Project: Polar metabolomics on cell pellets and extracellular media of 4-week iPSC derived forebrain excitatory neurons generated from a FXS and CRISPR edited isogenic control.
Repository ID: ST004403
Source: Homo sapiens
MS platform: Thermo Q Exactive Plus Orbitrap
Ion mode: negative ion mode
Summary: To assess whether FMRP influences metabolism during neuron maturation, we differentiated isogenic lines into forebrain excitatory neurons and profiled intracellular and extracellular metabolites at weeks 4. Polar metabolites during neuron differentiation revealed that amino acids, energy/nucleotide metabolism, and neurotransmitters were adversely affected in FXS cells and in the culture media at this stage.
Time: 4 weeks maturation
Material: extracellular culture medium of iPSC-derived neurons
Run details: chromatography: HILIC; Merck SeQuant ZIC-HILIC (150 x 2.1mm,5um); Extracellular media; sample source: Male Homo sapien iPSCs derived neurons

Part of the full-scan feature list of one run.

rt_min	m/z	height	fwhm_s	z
2.67	400.092	1.1e6	39	-
2.69	797.183	2.4e6	34	1
2.71	398.087	4.8e7	41	1
2.78	106.040	1.3e7	9	-
2.80	204.089	1.7e6	64	-
2.80	134.046	1.2e6	42	-
2.88	107.035	6.7e6	10	-
2.88	91.029	2.4e6	10	-
2.90	115.039	8.4e6	19	-
2.95	222.099	2.0e6	16	1
2.95	94.979	1.8e6	16	-
2.95	194.104	1.1e6	17	-
2.97	106.040	2.0e7	11	-
2.97	91.029	3.1e6	10	-
2.97	130.040	1.7e6	30	-
2.97	136.051	1.4e6	33	-
3.11	353.049	1.5e7	15	1
3.14	106.040	1.7e7	10	-
3.14	101.060	2.1e6	24	1
3.28	106.040	2.3e7	16	-
3.28	107.035	9.1e6	24	-
3.28	91.029	3.4e6	22	-
3.28	105.045	2.1e6	36	-
3.31	188.092	1.0e6	20	-
3.40	94.979	2.2e6	24	-
3.40	183.066	1.2e6	14	1
3.47	99.019	1.3e6	36	-
3.50	87.044	7.5e6	7	-
3.62	106.040	2.8e7	9	-
3.62	107.035	1.1e7	13	-
3.64	83.024	8.5e6	33	-
3.64	91.029	4.8e6	23	-
3.64	99.019	1.5e6	27	-
3.64	114.018	9.3e5	30	-
3.69	87.044	9.1e6	13	-
3.71	106.040	2.4e7	11	-
3.71	168.066	3.0e6	14	1
3.83	174.076	2.5e6	20	1
4.07	81.044	2.2e6	55	-
4.07	99.019	1.9e6	9	-
4.10	106.040	4.7e7	6	1
4.10	107.035	1.9e7	13	-
4.10	134.035	4.2e6	19	-
4.10	123.055	3.0e6	25	-
4.10	90.008	2.4e6	10	-
4.10	110.035	1.9e6	22	-
4.10	93.008	1.7e6	19	-
4.10	173.082	1.5e6	19	-
4.10	146.035	1.5e6	17	-
4.10	138.066	1.4e6	25	-
4.10	111.055	1.4e6	52	-
4.10	125.035	1.3e6	23	-
4.10	108.055	1.2e6	22	-
4.10	119.024	1.2e6	10	-
4.10	134.071	1.2e6	19	-
4.10	96.055	1.1e6	22	-
4.10	225.089	1.0e6	8	1
4.10	135.030	9.6e5	10	-
4.10	117.020	9.5e5	10	-
4.17	166.053	1.2e6	59	-
4.17	134.046	1.1e6	10	-
4.19	107.035	1.5e7	10	-
4.22	87.007	1.3e6	17	-
4.27	106.040	1.9e7	10	-
4.48	218.103	3.9e6	19	-
4.51	166.053	1.2e6	46	-
4.60	132.056	9.7e6	23	1
4.60	118.040	4.5e6	13	1
4.60	130.040	4.5e6	13	1
4.60	171.067	4.2e6	13	1
4.60	121.051	3.5e6	13	-
4.60	186.078	2.5e6	23	1
4.60	175.062	2.2e6	19	1
4.60	162.066	2.0e6	19	-
4.60	144.056	1.9e6	19	-
4.60	172.062	1.8e6	13	1
4.60	198.078	1.7e6	23	1
4.60	187.062	1.6e6	13	1
4.60	173.046	1.6e6	13	-
4.60	146.035	1.5e6	13	-
4.60	202.073	1.4e6	17	-
4.60	160.051	1.4e6	13	-
4.60	119.024	1.3e6	13	-
4.60	213.089	1.2e6	23	1
4.60	210.078	1.2e6	22	1
4.60	225.089	1.2e6	6	1
4.60	216.089	1.1e6	19	-
4.60	158.046	1.1e6	13	-
4.60	214.073	1.0e6	23	-
4.60	183.067	1.0e6	19	-
4.60	184.062	1.0e6	19	-
4.60	156.056	9.9e5	13	-
4.60	89.013	9.3e5	9	-
4.63	106.040	4.2e7	11	1
4.63	107.035	1.9e7	13	1
4.63	109.039	8.4e6	24	1
4.63	145.051	8.1e6	23	-
4.63	91.029	6.5e6	24	1
4.63	131.035	5.7e6	13	1
4.63	120.056	4.4e6	13	-
4.63	157.051	4.0e6	19	1
4.63	105.045	3.9e6	23	1
4.63	134.035	3.9e6	23	1
4.63	148.051	3.7e6	19	-
4.63	133.051	3.3e6	19	1
4.63	122.035	3.0e6	23	1
4.63	159.067	2.9e6	13	1
4.63	136.051	2.9e6	23	1
4.63	150.066	2.7e6	24	1
4.63	163.062	2.5e6	23	-
4.63	147.067	2.4e6	19	1
4.63	90.008	2.1e6	13	-
4.63	124.050	1.9e6	24	1
4.63	189.078	1.8e6	17	-
4.63	93.008	1.5e6	13	-
4.63	146.071	1.5e6	23	1
4.63	149.046	1.4e6	23	-
4.63	177.077	1.4e6	22	-
4.63	121.040	1.4e6	23	-
4.63	108.019	1.3e6	17	-
4.63	116.024	1.2e6	11	-
4.63	161.046	1.2e6	13	-
4.63	137.035	1.2e6	23	-
4.63	161.082	9.6e5	13	-
4.65	83.024	8.7e6	17	1
4.65	92.024	3.2e6	24	1
4.65	82.028	2.9e6	27	-
4.65	82.040	1.9e6	27	-
4.65	99.019	1.9e6	27	-
4.65	81.044	1.9e6	32	-
4.65	95.024	1.6e6	17	-
4.65	114.018	9.9e5	24	-
4.65	76.003	9.8e5	7	-
4.65	97.039	9.3e5	24	-
4.75	111.019	1.1e6	21	-
4.77	468.129	1.5e6	3	1
4.79	147.044	5.4e6	6	-
4.79	408.142	2.0e6	11	1
4.79	237.124	1.1e6	24	-
4.82	243.062	1.7e6	11	1
4.84	164.071	1.6e8	14	1
4.84	351.133	2.4e6	13	1
4.86	106.040	2.2e7	6	-
4.86	123.055	1.6e6	8	-
4.86	180.066	1.2e6	17	-
4.89	164.078	1.1e6	14	-
4.89	220.101	9.8e5	125	-
4.92	338.037	1.7e6	18	-
4.96	91.029	3.7e6	4	-
4.96	89.023	3.7e6	6	-
4.98	106.040	3.1e7	6	1
4.98	107.035	1.5e7	7	1
4.98	109.039	7.9e6	9	1
4.98	132.056	7.8e6	7	1
4.98	145.051	7.3e6	7	1
4.98	83.024	6.9e6	9	1
4.98	131.035	4.3e6	7	1
4.98	134.035	3.4e6	7	1
4.98	148.051	3.4e6	7	1
4.98	157.051	3.3e6	7	1
4.98	120.056	3.2e6	9	1
4.98	118.040	3.2e6	7	-
4.98	171.067	3.1e6	7	1
4.98	130.040	3.1e6	7	-
4.98	92.024	3.0e6	9	-
4.98	105.045	2.8e6	9	1
4.98	328.046	2.8e6	14	1
4.98	121.051	2.6e6	7	-
4.98	122.035	2.6e6	9	-
4.98	133.051	2.5e6	9	-
4.98	82.028	2.4e6	9	1
4.98	150.066	2.4e6	9	-
4.98	159.067	2.4e6	7	-
4.98	123.055	2.2e6	7	-
4.98	186.078	2.2e6	7	1
4.98	124.050	2.0e6	9	-
4.98	147.067	1.6e6	7	1
4.98	162.066	1.6e6	7	-
4.98	144.056	1.5e6	7	-
4.98	198.078	1.4e6	7	-
4.98	82.040	1.4e6	9	-
4.98	172.062	1.3e6	7	-
4.98	93.008	1.3e6	9	-
4.98	121.040	1.3e6	9	-
4.98	146.071	1.3e6	7	-
4.98	110.035	1.3e6	9	-
4.98	108.019	1.2e6	9	-
4.98	95.024	1.2e6	6	-
4.98	177.077	1.2e6	7	-
4.98	173.082	1.1e6	7	-
4.98	187.062	1.1e6	7	-
4.98	160.051	1.1e6	7	-
4.98	108.055	9.8e5	9	-
4.98	125.035	9.4e5	9	-
4.98	137.035	9.2e5	9	-
5.01	89.023	1.6e7	4	-
5.01	136.051	3.0e6	9	1
5.01	135.030	2.9e6	14	1
5.01	163.062	2.5e6	7	-
5.01	175.062	2.0e6	7	-
5.01	90.008	1.8e6	9	-
5.01	189.078	1.5e6	7	1
5.01	149.046	1.4e6	9	-
5.01	173.046	1.3e6	7	-
5.01	146.035	1.2e6	7	-
5.01	202.073	1.1e6	7	-
5.01	216.089	1.0e6	7	-
5.01	161.046	9.3e5	7	-
5.10	172.957	1.1e6	69	-
5.12	89.023	8.2e7	10	1
5.12	94.979	4.8e6	86	-
5.12	187.041	3.9e6	10	1
5.12	186.045	1.0e6	10	1
5.15	107.035	4.2e6	10	-
5.17	132.056	2.2e6	11	-
5.20	131.090	9.3e5	6	-
5.22	89.023	7.1e7	7	-
5.24	83.024	3.4e6	13	-
5.24	103.039	1.3e6	16	-
5.27	146.965	1.9e6	10	-
5.32	131.090	1.9e6	9	-
5.34	89.023	1.8e7	6	-
5.37	411.057	9.9e5	5	1
5.39	196.072	2.2e6	10	1
5.43	434.172	2.0e6	11	1
5.43	83.024	1.6e6	13	-
5.46	131.090	2.8e6	7	-
5.49	235.076	1.1e6	3	-
5.53	237.108	1.2e6	14	-
5.53	259.074	1.2e6	20	1
5.55	106.040	2.3e7	4	-
5.55	107.035	9.9e6	4	-
5.55	145.051	5.8e6	6	-
5.55	132.056	5.4e6	6	-
5.55	109.039	3.8e6	6	-
5.55	118.040	3.3e6	6	-
5.55	235.076	3.1e6	4	-
5.55	91.029	2.9e6	16	-
5.55	148.051	2.6e6	6	-
5.55	134.035	2.5e6	6	-
5.55	120.056	2.5e6	6	-
5.55	163.062	2.2e6	6	-
5.55	122.975	2.1e6	8	-
5.55	105.045	1.9e6	6	-
5.55	122.035	1.8e6	6	-
5.55	240.090	1.8e6	14	-
5.55	136.051	1.8e6	7	-
5.55	150.066	1.4e6	6	-
5.55	189.078	1.4e6	6	-
5.55	123.055	1.4e6	11	-
5.55	144.056	1.3e6	4	-
5.55	162.066	1.2e6	6	-
5.55	161.046	9.8e5	6	-
5.58	130.086	2.0e8	7	-
5.58	475.191	4.2e7	13	1
5.58	128.034	3.8e7	15	1
5.58	79.955	2.7e6	8	-
5.58	114.055	1.2e6	7	-
5.58	237.091	4.9e8	14	1
5.62	131.090	1.4e7	13	1
5.62	238.090	2.6e6	14	-
5.62	237.082	2.5e6	12	-
5.62	237.118	1.0e6	10	-
5.65	106.040	4.1e6	6	-
5.65	130.090	2.9e6	8	1
5.65	148.043	1.3e6	4	-
5.67	130.092	1.5e6	10	-
5.67	114.055	1.3e6	4	-
5.69	94.979	6.4e6	34	-
5.72	106.040	6.1e6	6	-
5.72	107.035	2.8e6	6	-
5.72	132.056	1.9e6	10	1
5.72	145.051	1.2e6	8	-
5.72	91.029	1.1e6	6	-
5.76	148.043	5.5e6	13	-
5.79	203.082	2.4e7	13	1
5.83	89.023	4.4e6	17	-
5.83	497.173	3.3e6	11	1
5.83	411.057	2.4e6	10	1
5.86	106.040	5.5e6	6	-
5.91	145.051	3.5e6	6	-
5.91	91.029	2.5e6	6	-
5.91	130.040	1.8e6	6	-
5.91	136.051	1.2e6	7	-
6.00	106.040	1.3e7	6	-
6.00	91.029	2.3e6	10	-
6.00	92.024	1.5e6	19	-
6.00	136.051	1.3e6	22	1
6.03	130.040	1.1e6	7	-
6.10	94.979	5.6e6	4	-
6.19	166.053	1.1e6	90	-
6.24	151.025	4.5e6	13	1
6.31	89.023	3.5e6	24	-
6.36	107.035	1.0e7	10	1
6.36	145.051	5.3e6	13	-
6.36	132.056	5.2e6	40	1
6.36	91.029	3.6e6	11	1
6.36	131.035	3.5e6	11	-
6.36	120.056	2.5e6	17	-
6.36	148.051	2.5e6	13	-
6.36	157.051	2.5e6	17	-
6.36	130.040	2.5e6	16	-
6.36	118.040	2.4e6	26	1
6.36	134.035	2.4e6	17	-
6.36	122.035	2.1e6	17	-
6.36	171.067	2.1e6	33	-
6.36	121.051	2.1e6	32	-
6.36	133.051	2.0e6	17	-
6.36	92.024	2.0e6	11	-
6.36	136.051	2.0e6	11	-
6.36	90.008	1.8e6	10	-
6.36	159.067	1.7e6	17	1
6.36	163.062	1.7e6	17	-
6.36	186.078	1.5e6	17	-
6.36	150.066	1.5e6	10	-
6.36	175.062	1.5e6	17	-
6.36	107.024	1.3e6	16	-
6.36	147.067	1.3e6	20	-
6.36	93.008	1.2e6	10	-
6.36	162.066	1.2e6	17	-
6.36	186.113	1.1e6	36	1
6.36	144.056	1.1e6	17	-
6.36	189.077	1.1e6	21	-
6.36	110.035	1.1e6	16	-
6.36	198.078	1.1e6	17	-
6.36	172.062	1.1e6	13	-
6.36	187.062	1.0e6	11	-
6.36	230.103	9.8e5	32	1
6.36	202.073	9.6e5	10	-
6.36	177.077	9.5e5	13	-
6.36	160.051	9.5e5	16	-
6.39	76.969	1.1e6	47	-
6.41	116.071	1.2e8	14	1
6.43	107.035	8.2e6	7	-
6.43	83.024	5.3e6	11	-
6.43	124.050	1.4e6	17	-
6.46	94.979	8.0e6	24	-
6.55	306.120	2.2e6	14	1
6.57	107.035	1.2e7	6	-
6.57	132.056	5.9e6	6	-
6.57	145.051	5.7e6	6	-
6.57	131.035	3.9e6	7	-
6.57	91.029	3.5e6	4	-
6.57	89.023	3.2e6	6	-
6.57	118.040	2.7e6	7	-
6.57	134.035	2.6e6	6	-
6.57	148.051	2.6e6	6	-
6.57	157.051	2.5e6	7	-
6.57	120.056	2.4e6	7	-
6.57	130.040	2.4e6	7	-
6.57	171.067	2.3e6	7	-
6.57	121.051	2.2e6	7	-
6.57	133.051	1.9e6	7	-
6.57	159.067	1.9e6	7	-
6.57	123.055	1.7e6	9	-
6.57	150.066	1.6e6	6	-
6.57	186.078	1.5e6	7	-
6.57	175.062	1.5e6	7	-
6.57	147.067	1.3e6	7	-
6.57	144.056	1.1e6	7	-
6.57	189.077	9.9e5	7	-
6.57	198.078	9.8e5	7	-
6.57	187.062	9.6e5	7	-
6.57	160.051	9.2e5	7	-
6.60	83.024	6.2e6	6	-
6.60	109.040	5.9e6	6	-
6.60	92.024	2.6e6	6	-
6.60	122.035	2.4e6	6	-
6.60	136.051	2.3e6	4	-
6.60	82.028	2.0e6	6	-
6.60	105.045	2.0e6	7	-
6.60	163.062	1.8e6	7	-
6.60	107.024	1.6e6	6	-
6.60	124.050	1.6e6	6	-
6.60	90.008	1.5e6	7	-
6.60	81.044	1.4e6	6	-
6.60	82.040	1.3e6	6	-
6.60	76.969	1.3e6	14	-
6.60	95.024	1.2e6	6	-
6.60	110.035	1.2e6	6	-
6.60	99.019	1.2e6	6	-
6.60	121.040	1.1e6	7	-
6.60	162.066	1.1e6	7	-
6.62	94.979	9.2e6	28	-
6.65	114.055	1.6e8	13	1
6.65	115.058	9.5e6	13	1
6.69	202.048	1.1e6	20	-
6.69	114.059	1.0e6	11	-
6.69	293.176	9.6e5	27	-
6.74	180.066	3.1e7	13	1
6.74	383.123	4.1e6	11	1
6.74	354.032	2.3e6	13	-
6.74	91.029	2.0e6	10	-
6.74	220.101	1.3e6	29	-
6.76	92.024	1.4e6	7	-
6.88	132.056	3.4e6	16	-
6.88	91.029	2.6e6	6	-
6.88	136.051	1.4e6	9	-
7.00	172.957	2.4e6	74	-
7.05	135.029	4.7e6	10	1
